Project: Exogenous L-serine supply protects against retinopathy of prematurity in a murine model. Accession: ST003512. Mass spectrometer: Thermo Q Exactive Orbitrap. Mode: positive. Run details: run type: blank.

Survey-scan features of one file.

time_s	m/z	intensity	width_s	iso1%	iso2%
313	234.917	3.0e4	303	-	-
313	365.047	2.2e4	107	-	-
313	663.452	1.2e4	64	-	-
313	235.168	7.6e3	97	-	-
313	200.236	7.5e3	39	-	-
313	150.054	6.0e3	12	-	-
314	145.014	4.0e4	8	-	-
314	273.039	1.0e4	102	-	-
314	474.892	9.3e3	114	-	-
314	163.122	7.6e3	24	-	-
314	214.252	6.9e3	27	-	-
314	177.127	6.8e3	35	-	-
316	124.050	1.1e4	16	-	-
316	151.098	1.0e4	27	-	-
316	231.046	7.5e3	119	-	-
316	113.035	6.2e3	12	-	-
318	265.002	9.8e3	127	-	-
320	144.950	4.3e4	14	-	-
320	115.075	1.1e4	216	-	-
320	387.135	7.4e3	37	-	-
320	251.046	6.2e3	89	-	-
321	420.318	9.9e3	176	-	-
321	200.073	6.5e3	41	-	-
321	95.049	6.3e3	21	-	-
322	145.013	4.3e4	12	-	-
322	135.101	8.7e3	13	-	-
322	150.026	6.6e3	39	-	-
322	258.975	6.4e3	8	-	-
324	146.948	2.0e4	51	-	-
324	141.091	1.1e4	60	-	-
324	305.918	9.1e3	7	-	-
324	292.120	8.9e3	154	-	-
324	83.086	6.9e3	19	-	-
325	235.118	1.4e4	19	-	-
325	282.190	1.2e4	21	-	-
325	191.073	1.2e4	41	-	-
325	292.074	8.0e3	27	-	-
325	192.944	6.5e3	11	-	-
327	140.143	2.2e4	16	-	-
327	322.846	2.0e4	53	-	-
327	250.085	1.1e4	204	-	-
327	224.947	1.0e4	17	-	-
327	473.319	1.0e4	56	-	-
327	121.101	7.4e3	35	-	-
327	187.143	7.0e3	68	-	-
327	247.099	6.0e3	12	-	-
329	123.941	2.7e4	13	-	-
329	249.024	2.4e4	167	-	-
329	267.034	2.1e4	155	-	-
329	139.914	1.5e4	13	-	-
329	221.868	6.8e3	135	-	-
329	226.947	6.4e3	8	-	-
329	156.961	6.2e3	15	-	-
329	228.195	6.0e3	12	-	-
331	270.944	2.2e4	19	-	-
331	224.948	1.8e4	11	-	-
331	353.935	1.7e4	61	-	-
331	410.868	1.2e4	12	-	-
331	489.835	1.1e4	9	-	-
331	184.002	1.0e4	13	-	-
331	273.060	9.3e3	115	-	-
331	126.060	8.9e3	22	-	-
331	204.014	8.3e3	88	-	-
331	160.096	8.1e3	108	-	-
332	406.872	4.8e4	12	-	-
332	145.014	4.0e4	13	-	-
332	107.967	3.6e4	16	-	-
332	365.846	3.5e4	12	-	-
332	184.920	3.4e4	13	-	-
332	127.056	3.4e4	28	-	-
332	487.837	2.8e4	12	-	-
332	119.994	2.1e4	15	-	-
332	259.981	1.5e4	7	-	-
332	124.112	1.2e4	53	-	-
332	202.931	1.1e4	12	-	-
332	199.985	1.0e4	57	-	-
332	179.977	9.4e3	43	-	-
332	272.942	7.5e3	13	-	-
332	160.180	6.6e3	5	-	-
332	122.009	6.5e3	10	-	-
332	69.894	5.9e3	9	-	-
333	408.871	4.0e4	11	-	-
333	144.951	3.9e4	27	-	-
333	485.840	3.2e4	9	-	-
333	367.844	2.9e4	15	-	-
333	200.933	2.1e4	12	-	-
333	307.918	1.7e4	11	-	-
333	188.127	1.1e4	31	-	-
333	106.032	9.9e3	53	-	-
333	355.933	9.3e3	24	-	-
333	229.117	6.5e3	17	-	-
334	170.117	3.3e4	28	-	-
334	202.179	2.7e4	16	-	-
334	93.041	1.8e4	603	-	-
334	335.914	1.8e4	12	-	-
334	312.881	1.6e4	21	-	-
334	245.058	1.4e4	23	-	-
334	224.987	1.1e4	300	-	-
334	97.065	1.1e4	174	-	-
334	314.879	1.1e4	20	-	-
334	131.081	8.9e3	22	-	-
334	369.841	8.5e3	9	-	-
334	113.035	8.1e3	17	-	-
334	279.231	7.0e3	48	-	-
334	161.020	6.9e3	16	-	-
336	275.946	1.1e4	10	-	-
336	299.257	1.1e4	222	-	-
336	90.038	1.1e4	13	-	-
336	125.096	9.2e3	56	-	-
336	222.024	8.8e3	178	-	-
336	337.912	8.6e3	9	-	-
336	224.957	8.0e3	7	-	-
336	259.189	6.7e3	33	-	-
336	515.411	5.9e3	24	-	-
338	138.055	1.5e4	53	-	-
338	131.118	9.7e3	20	-	-
338	305.918	8.4e3	13	-	-
338	314.180	6.6e3	13	-	-
338	120.065	6.3e3	30	-	-
340	144.950	3.9e4	10	-	-
340	239.174	3.9e4	14	-	-
340	146.947	1.8e4	10	-	-
340	157.169	1.5e4	398	-	-
340	108.081	6.1e3	9	-	-
341	182.081	8.0e3	201	-	-
341	179.063	7.5e3	293	-	-
341	276.179	6.8e3	28	-	-
341	140.070	6.2e3	20	-	-
342	137.082	5.1e4	5	-	-
342	156.076	3.1e4	5	-	-
342	153.077	2.9e4	5	-	-
342	123.066	2.7e4	5	-	-
342	167.092	2.5e4	16	-	-
342	117.066	2.1e4	12	-	-
342	141.077	2.1e4	5	-	-
342	179.092	2.0e4	4	-	-
342	124.050	2.0e4	8	-	-
342	151.098	1.8e4	9	-	-
342	127.061	1.5e4	7	-	-
342	128.045	1.4e4	55	-	-
342	172.071	1.3e4	11	-	-
342	120.056	1.1e4	8	-	-
342	152.107	7.0e3	76	-	-
342	78.359	6.9e3	21	-	-
342	174.087	6.7e3	24	-	-
342	132.077	6.5e3	12	-	-
344	159.112	3.5e4	22	-	-
344	146.027	7.3e3	17	-	-
344	109.065	6.7e3	48	-	-
344	240.178	6.5e3	7	-	-
345	144.950	3.9e4	13	-	-
348	240.997	6.5e3	21	-	-
349	210.079	1.4e4	21	-	-
349	150.054	8.0e3	9	-	-
349	172.169	7.8e3	82	-	-
349	214.252	7.1e3	20	-	-
349	162.112	6.7e3	11	-	-
349	213.073	6.2e3	8	-	-
349	251.046	5.9e3	19	-	-
349	212.164	5.9e3	34	-	-
350	241.012	9.7e3	17	-	-
350	174.112	6.2e3	33	-	-
352	172.152	2.7e4	29	-	-
352	135.088	5.9e3	21	-	-
353	253.127	1.0e4	25	-	-
353	187.999	6.5e3	8	-	-
353	159.047	6.1e3	11	-	-
354	125.060	6.0e3	22	-	-
356	134.081	5.1e4	17	-	-
356	102.055	1.7e4	58	-	-
356	345.096	6.4e3	13	-	-
356	137.096	6.1e3	15	-	-
357	85.051	1.6e4	15	-	-
358	145.013	4.1e4	13	-	-
358	387.135	5.9e3	28	-	-
360	241.104	3.8e4	24	-	-
360	103.087	1.2e4	12	-	-
360	165.090	1.1e4	32	-	-
360	152.948	7.5e3	60	-	-
360	108.081	6.7e3	13	-	-
360	132.077	6.5e3	11	-	-
360	113.046	6.4e3	12	-	-
360	156.063	6.3e3	8	-	-
360	257.078	6.2e3	12	-	-
361	134.027	8.9e3	23	-	-
361	73.065	8.0e3	56	-	-
364	124.039	4.4e4	21	-	-
364	137.065	1.2e4	24	-	-
364	140.070	7.4e3	8	-	-
365	238.914	7.1e3	44	-	-
365	156.961	6.4e3	15	-	-
366	78.360	6.0e3	11	-	-
368	144.950	3.9e4	11	-	-
368	167.025	7.2e3	17	-	-
368	159.047	6.6e3	9	-	-
369	145.014	4.1e4	12	-	-
369	269.100	1.6e4	20	-	-
369	270.944	8.2e3	21	-	-
369	180.101	7.1e3	67	-	-
369	131.162	6.5e3	13	-	-
369	95.024	6.3e3	8	-	-
369	220.990	6.0e3	44	-	-
370	373.120	8.6e3	119	-	-
370	515.411	7.2e3	22	-	-
370	164.136	6.3e3	20	-	-
370	259.189	6.0e3	8	-	-
372	126.055	1.2e4	240	-	-
372	112.039	1.0e4	64	-	-
372	169.133	8.0e3	263	-	-
372	144.102	7.8e3	28	-	-
372	246.169	6.7e3	11	-	-
373	118.066	2.5e4	34	-	-
373	365.047	2.3e4	177	-	-
373	331.063	1.2e4	157	-	-
373	138.127	1.1e4	29	-	-
373	78.359	7.5e3	36	-	-
373	262.164	7.4e3	21	-	-
374	447.395	7.6e3	63	-	-
375	229.154	6.5e3	42	-	-
377	157.085	6.6e3	36	-	-
378	209.101	1.6e4	24	-	-
378	150.066	7.5e3	47	-	-
378	316.283	6.9e3	89	-	-
378	150.102	6.1e3	34	-	-
379	433.330	7.3e3	61	-	-
379	88.460	6.9e3	85	-	-
379	150.077	6.7e3	26	-	-
379	252.996	6.2e3	80	-	-
379	192.014	6.1e3	13	-	-
381	145.014	4.1e4	11	-	-
381	139.075	1.1e4	44	-	-
381	235.168	8.6e3	88	-	-
381	174.112	8.5e3	28	-	-
381	183.076	8.3e3	24	-	-
381	469.937	7.6e3	76	-	-
381	111.117	7.5e3	96	-	-
381	345.096	7.4e3	40	-	-
382	257.954	9.7e3	232	-	-
382	179.106	8.7e3	46	-	-
382	177.127	7.3e3	201	-	-
382	276.107	6.7e3	93	-	-
382	243.206	6.7e3	11	-	-
383	89.071	4.3e4	5	-	-
383	137.082	3.8e4	5	-	-
383	89.035	3.6e4	5	-	-
383	131.081	3.6e4	8	-	-
383	116.082	3.2e4	5	-	-
383	114.055	3.2e4	30	-	-
383	103.087	2.8e4	9	-	-
383	141.077	2.6e4	7	-	-
383	128.082	2.5e4	5	-	-
383	142.097	1.4e4	12	-	-
383	142.061	1.4e4	20	-	-
383	151.097	1.3e4	16	-	-
383	179.092	1.1e4	21	-	-
383	78.359	8.0e3	80	-	-
383	76.076	7.0e3	23	-	-
383	172.071	6.9e3	17	-	-
383	113.046	6.7e3	12	-	-
383	124.076	6.3e3	40	-	-
385	224.044	7.9e3	103	-	-
385	388.341	7.1e3	50	-	-
386	279.231	6.6e3	88	-	-
386	184.060	6.4e3	39	-	-
387	243.083	1.3e4	19	-	-
387	751.564	1.2e4	206	-	-
387	258.975	6.7e3	71	-	-
389	429.011	6.9e3	31	-	-
389	203.091	6.4e3	8	-	-
390	316.978	1.8e4	190	-	-
390	273.039	9.5e3	209	-	-
391	307.026	3.9e4	187	-	-
391	108.081	7.0e3	26	-	-
393	145.013	4.1e4	15	-	-
393	396.915	1.5e4	199	-	-
393	144.951	1.3e4	10	-	-
394	473.319	7.2e3	57	-	-
397	137.065	1.2e4	19	-	-
400	116.082	5.0e4	10	-	-
400	141.077	4.7e4	14	-	-
400	131.081	4.7e4	11	-	-
400	156.076	4.6e4	6	-	-
400	130.061	3.9e4	11	-	-
400	115.087	3.9e4	6	-	-
400	154.097	3.8e4	6	-	-
400	123.066	3.5e4	6	-	-
400	170.092	3.1e4	6	-	-
400	99.067	3.1e4	6	-	-
400	129.066	2.8e4	6	-	-
400	132.076	2.5e4	7	-	-
400	100.040	2.5e4	6	-	-
400	153.077	2.4e4	7	-	-
400	72.045	2.3e4	6	-	-
400	167.092	2.3e4	6	-	-
400	115.050	2.2e4	8	-	-
400	143.081	2.0e4	10	-	-
400	179.092	1.7e4	8	-	-
400	139.061	1.4e4	15	-	-
400	133.062	1.4e4	7	-	-
400	187.003	1.4e4	11	-	-
400	69.045	9.2e3	34	-	-
400	209.153	8.4e3	40	-	-
400	164.081	7.6e3	8	-	-
400	227.113	7.1e3	11	-	-
400	144.138	6.3e3	15	-	-
402	130.132	4.5e4	7	-	-
402	263.037	4.3e4	189	-	-
402	144.950	4.2e4	43	-	-
402	146.947	1.9e4	52	-	-
402	412.889	7.0e3	115	-	-
404	166.072	1.1e4	19	-	-
404	113.035	8.6e3	72	-	-
404	244.092	8.4e3	63	-	-
404	171.112	6.0e3	23	-	-
405	172.133	7.1e3	36	-	-
405	135.101	6.3e3	59	-	-
405	169.097	6.2e3	37	-	-
405	228.170	6.0e3	13	-	-
406	313.272	7.6e3	52	-	-
406	318.937	6.2e3	23	-	-
408	130.185	4.1e4	9	-	-
409	179.106	6.6e3	97	-	-
410	142.086	2.0e4	68	-	-
410	165.075	1.4e4	17	-	-
410	182.102	1.2e4	13	-	-
410	152.106	7.6e3	13	-	-
410	221.865	6.0e3	60	-	-
412	150.054	8.8e3	24	-	-
412	135.087	6.9e3	62	-	-
412	187.107	6.4e3	21	-	-
413	144.951	3.9e4	16	-	-
413	149.092	3.0e4	15	-	-
413	132.065	2.1e4	17	-	-
413	146.948	1.7e4	16	-	-
413	350.076	6.4e3	26	-	-
414	225.195	5.9e3	36	-	-
416	78.359	7.3e3	48	-	-
416	84.690	7.1e3	37	-	-
418	236.909	6.0e3	44	-	-
420	122.106	1.1e4	13	-	-
420	631.802	8.1e3	12	-	-
421	195.087	7.1e3	41	-	-
421	252.996	6.0e3	16	-	-
422	145.014	4.0e4	20	-	-
424	194.030	9.1e3	11	-	-
424	474.892	7.3e3	104	-	-
424	232.153	7.2e3	15	-	-
424	252.125	6.3e3	12	-	-
426	183.076	1.0e4	16	-	-
429	159.027	4.3e4	15	-	-
429	175.001	1.2e4	13	-	-
429	140.034	7.8e3	28	-	-
429	125.060	6.7e3	12	-	-
429	129.054	6.1e3	88	-	-
430	133.105	7.9e3	36	-	-
430	179.092	7.0e3	15	-	-
430	314.268	6.1e3	15	-	-
430	122.008	5.9e3	53	-	-
432	211.071	2.3e4	16	-	-
433	150.079	1.2e4	9	-	-
433	144.102	7.8e3	79	-	-
434	200.073	8.0e3	376	-	-
436	113.054	1.0e4	173	-	-
436	215.138	6.5e3	24	-	-
436	88.460	6.1e3	42	-	-
437	357.146	1.5e4	160	-	-
437	204.043	1.5e4	58	-	-
437	175.109	8.3e3	15	-	-
437	98.097	6.6e3	47	-	-
437	212.164	6.3e3	21	-	-
437	83.086	6.3e3	25	-	-
438	279.100	6.1e3	16	-	-
440	283.044	6.4e3	13	-	-
441	230.049	1.8e4	175	-	-
441	107.049	6.9e3	23	-	-
442	145.013	4.0e4	21	-	-
442	103.054	2.9e4	16	-	-
444	187.071	2.6e4	16	-	-
445	87.056	2.9e4	5	-	-
445	89.035	2.6e4	5	-	-
445	116.082	2.5e4	9	-	-
445	89.071	2.3e4	7	-	-
445	128.082	2.1e4	8	-	-
445	143.081	1.1e4	11	-	-
445	133.062	9.2e3	11	-	-
445	145.097	8.7e3	17	-	-
445	128.045	8.2e3	77	-	-
445	115.050	6.9e3	8	-	-
445	140.959	6.4e3	64	-	-
445	69.045	6.0e3	40	-	-
446	204.122	7.5e3	79	-	-
446	109.065	6.8e3	73	-	-
448	200.058	1.6e4	103	-	-
448	242.104	9.3e3	146	-	-
448	125.096	7.8e3	90	-	-
448	231.065	7.2e3	75	-	-
449	119.070	3.1e4	14	-	-
449	71.050	1.6e4	14	-	-
449	379.237	9.2e3	301	-	-
449	209.053	6.3e3	16	-	-
